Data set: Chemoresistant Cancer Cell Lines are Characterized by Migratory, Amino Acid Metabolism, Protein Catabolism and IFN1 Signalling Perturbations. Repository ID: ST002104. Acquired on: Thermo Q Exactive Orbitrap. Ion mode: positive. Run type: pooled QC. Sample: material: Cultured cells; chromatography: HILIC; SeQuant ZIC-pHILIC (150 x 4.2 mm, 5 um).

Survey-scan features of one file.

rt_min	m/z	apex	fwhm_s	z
17.04	277.103	1.1e6	12	-
17.04	137.057	1.1e6	5	-
17.04	706.224	1.0e6	6	-
17.04	720.264	9.8e5	25	-
17.04	918.307	8.5e5	21	-
17.05	100.112	9.3e5	20	-
17.08	841.617	1.2e6	22	-
17.08	1054.340	8.1e5	17	-
17.12	178.059	1.4e6	19	-
17.12	719.763	1.3e6	30	1
17.12	276.196	8.8e5	102	-
17.13	243.143	2.2e6	18	2
17.13	288.253	7.9e5	70	-
17.15	538.168	3.0e6	10	1
17.15	206.055	2.2e6	17	-
17.15	104.071	1.1e6	34	-
17.15	170.092	1.1e6	90	-
17.16	349.062	1.9e6	10	-
17.16	902.329	1.6e6	22	2
17.16	842.114	1.1e6	23	-
17.16	631.170	8.9e5	7	-
17.16	913.318	8.9e5	5	-
17.16	322.124	7.6e5	10	-
17.18	350.155	1.8e6	11	-
17.19	214.091	3.5e6	45	-
17.19	442.147	2.8e6	15	-
17.19	130.050	2.5e6	19	-
17.19	841.948	1.4e6	5	-
17.19	287.087	1.1e6	9	-
17.19	618.324	1.1e6	11	-
17.19	263.087	9.8e5	13	-
17.19	777.107	9.2e5	5	-
17.21	696.537	1.6e6	106	-
17.24	343.053	1.1e6	16	-
17.25	383.116	2.7e6	12	-
17.27	635.140	3.4e6	14	1
17.27	120.066	1.5e6	57	-
17.27	842.031	1.3e6	28	-
17.27	657.123	1.1e6	12	1
17.27	918.214	9.7e5	10	-
17.27	309.094	8.3e5	27	-
17.28	677.069	2.1e6	12	1
17.28	841.782	1.5e6	9	-
17.28	185.077	1.1e6	27	-
17.30	219.027	3.9e6	16	-
17.30	198.097	1.8e6	12	-
17.30	841.868	1.6e6	7	-
17.30	706.082	1.1e6	10	-
17.30	162.985	9.3e5	27	-
17.30	484.117	8.7e5	14	-
17.31	617.823	1.3e6	16	-
17.31	618.199	1.1e6	5	-
17.33	675.072	2.5e6	15	1
17.33	617.947	1.7e6	6	-
17.33	375.114	9.4e5	15	-
17.36	177.051	2.2e6	11	-
17.36	134.045	1.0e6	13	-
17.36	340.081	7.8e5	10	-
17.39	777.260	1.4e6	9	-
17.39	841.698	1.3e6	10	-
17.39	137.053	1.2e6	5	-
17.39	918.218	8.1e5	16	-
17.39	918.399	8.0e5	24	-
17.39	910.840	7.8e5	27	-
17.41	746.098	1.0e6	21	-
17.44	137.050	1.7e6	5	-
17.44	681.516	1.1e6	217	-
17.44	100.112	1.0e6	18	-
17.45	137.057	9.7e5	18	-
17.50	144.928	2.2e6	23	-
17.50	697.539	8.5e5	18	-
17.51	841.783	1.7e6	12	-
17.51	100.112	8.4e5	5	-
17.51	918.309	8.1e5	14	-
17.53	918.494	1.3e6	4	-
17.53	417.775	9.2e5	5	-
17.54	370.013	3.2e6	235	-
17.54	413.778	2.9e6	176	-
17.54	411.780	1.6e6	163	-
17.54	196.884	1.0e6	17	-
17.56	137.049	1.3e6	5	-
17.56	777.108	1.3e6	10	-
17.56	94.930	1.1e6	6	-
17.56	777.030	9.8e5	9	-
17.56	144.967	9.7e5	21	-
17.56	323.850	9.2e5	44	-
17.57	617.823	1.0e6	11	-
17.57	777.339	9.1e5	16	-
17.60	195.106	1.5e6	30	-
17.60	100.112	1.0e6	6	-
17.66	192.888	3.8e6	239	-
17.66	137.052	1.8e6	10	-
17.66	232.058	1.7e6	23	-
17.66	144.963	1.1e6	5	-
17.66	137.092	9.2e5	5	-
17.68	94.930	3.0e6	7	-
17.68	415.777	2.3e6	51	-
17.68	252.048	1.9e6	38	-
17.68	137.085	1.9e6	9	-
17.68	405.190	1.0e6	19	-
17.68	100.112	9.9e5	12	-
17.68	918.214	9.0e5	10	-
17.68	222.029	7.6e5	37	-
17.70	841.697	8.8e5	6	-
17.71	145.001	1.4e6	8	-
17.71	137.056	1.1e6	6	-
17.73	137.089	1.8e6	8	-
17.73	618.071	1.0e6	6	-
17.73	744.589	8.3e5	8	-
17.74	144.973	1.4e6	268	-
17.74	145.006	1.1e6	8	-
17.74	841.949	1.0e6	14	-
17.77	137.113	9.3e5	27	-
17.77	744.679	9.2e5	22	-
17.80	618.198	9.7e5	9	-
17.89	744.588	7.9e5	5	-
17.91	100.112	1.0e6	11	-
17.97	137.082	3.1e6	118	-
17.97	144.994	1.9e6	274	-
17.97	137.053	1.5e6	5	-
17.97	146.993	8.7e5	66	-
17.97	139.076	8.2e5	37	-
17.98	137.115	1.0e6	31	-
17.98	249.072	9.0e5	12	-
18.00	96.928	2.3e6	15	-
18.00	144.959	1.0e6	5	-
18.02	137.089	2.8e6	4	-
18.02	137.080	2.5e6	121	-
18.02	145.002	1.7e6	4	-
18.06	137.092	1.5e6	6	-
18.09	298.813	1.5e6	49	-
18.11	96.928	3.1e6	9	-
18.11	137.050	1.6e6	4	-
18.12	212.852	8.6e5	56	-
18.12	139.076	7.6e5	27	-
18.14	188.116	1.7e6	17	-
18.14	375.223	1.5e6	15	1
18.17	137.030	1.1e6	58	-
18.18	137.060	2.8e6	98	-
18.18	431.935	9.7e5	120	-
18.18	360.814	8.7e5	50	-
18.18	433.933	8.6e5	51	-
18.18	840.607	8.2e5	22	-
18.20	216.868	1.5e6	60	-
18.20	174.896	8.1e5	55	-
18.23	492.303	1.9e6	77	-
18.23	145.001	1.5e6	11	-
18.23	144.966	1.0e6	8	-
18.23	259.025	9.7e5	27	-
18.23	93.057	8.5e5	45	-
18.24	370.754	1.0e6	31	-
18.24	139.077	8.0e5	25	-
18.26	137.050	1.6e6	10	-
18.26	137.112	1.1e6	45	-
18.27	265.131	2.4e6	67	-
18.27	162.899	1.2e6	64	-
18.27	676.655	7.8e5	37	-
18.30	438.788	2.9e6	40	-
18.30	538.745	1.8e6	31	-
18.30	378.786	1.7e6	37	-
18.32	232.842	4.1e6	42	-
18.32	137.062	2.3e6	62	-
18.33	96.928	3.9e6	12	-
18.33	476.744	2.0e6	32	-
18.33	144.962	1.3e6	17	-
18.33	414.743	1.1e6	33	-
18.33	740.655	8.1e5	31	-
18.35	276.831	4.8e6	43	-
18.35	316.785	1.6e6	37	-
18.35	145.005	8.1e5	16	-
18.36	440.787	1.2e6	37	-
18.38	376.788	3.9e6	41	-
18.38	338.832	3.7e6	41	-
18.38	638.701	2.1e6	32	-
18.38	278.829	1.6e6	44	-
18.39	176.869	9.4e5	32	-
18.41	138.919	3.0e6	53	-
18.41	841.869	9.0e5	4	-
18.43	314.787	3.8e6	40	-
18.43	340.830	1.2e6	37	-
18.44	138.068	2.7e6	141	-
18.44	718.470	1.4e6	59	-
18.44	640.699	1.3e6	33	-
18.44	738.656	1.1e6	27	-
18.44	540.743	1.0e6	31	-
18.46	411.189	1.9e6	48	-
18.47	238.915	7.9e5	78	-
18.52	234.840	1.3e6	42	-
18.52	238.876	1.0e6	47	-
18.52	478.743	9.2e5	33	-
18.56	180.872	9.1e5	44	-
18.58	717.467	3.0e6	82	-
18.58	147.978	1.1e6	99	-
18.59	96.928	3.1e6	19	-
18.61	493.300	8.3e5	41	-
18.62	137.054	2.4e6	9	-
18.62	144.964	1.6e6	9	-
18.62	617.823	8.2e5	8	-
18.65	841.867	1.4e6	5	-
18.67	617.947	9.3e5	13	-
